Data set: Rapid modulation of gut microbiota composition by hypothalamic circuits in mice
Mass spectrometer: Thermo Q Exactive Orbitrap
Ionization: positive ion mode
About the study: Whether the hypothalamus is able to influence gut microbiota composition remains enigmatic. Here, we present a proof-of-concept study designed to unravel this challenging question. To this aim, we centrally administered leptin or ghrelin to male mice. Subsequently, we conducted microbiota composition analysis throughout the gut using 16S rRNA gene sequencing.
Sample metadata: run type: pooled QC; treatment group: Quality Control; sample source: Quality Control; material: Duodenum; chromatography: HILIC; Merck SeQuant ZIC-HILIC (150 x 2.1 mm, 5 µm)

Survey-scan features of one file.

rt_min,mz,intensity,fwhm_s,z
27.04,224.012,1.5e5,205,-
27.04,241.002,1.3e5,212,-
27.04,138.995,7.5e4,192,-
27.09,172.956,2.0e5,237,-
27.09,114.062,1.4e5,103,-
27.09,223.988,1.2e5,295,-
27.09,174.953,7.1e4,167,-
27.15,107.967,1.7e6,228,-
27.15,82.048,8.6e5,38,-
27.15,108.068,5.6e5,26,-
27.15,96.064,4.3e5,186,-
27.15,67.042,4.3e5,96,-
27.15,230.915,1.6e5,173,-
27.15,81.025,5.5e4,93,-
27.15,189.888,4.6e4,192,-
27.20,84.044,7.2e4,45,-
27.25,211.952,5.0e4,132,-
27.31,110.060,7.6e4,35,-
27.31,181.899,6.6e4,189,-
27.31,90.094,4.5e4,22,-
27.36,82.053,7.2e4,74,-
27.47,146.980,8.1e5,530,-
27.47,94.053,5.2e5,170,-
27.47,83.080,2.3e5,48,-
27.47,96.057,6.3e4,77,-
27.52,123.055,8.7e5,253,-
27.52,88.076,5.2e5,71,-
27.52,82.053,7.9e4,71,-
27.57,144.982,1.7e6,58,-
27.57,84.081,1.6e6,48,-
27.57,110.020,1.7e5,176,-
27.57,222.149,6.1e4,103,-
27.57,223.884,4.4e4,138,-
27.63,114.034,4.5e4,22,-
27.74,76.039,1.1e6,83,-
27.74,130.159,7.3e5,135,-
27.74,62.060,6.8e5,212,-
27.74,74.060,6.4e5,32,-
27.74,102.055,3.2e5,138,-
27.74,175.108,1.1e5,23,-
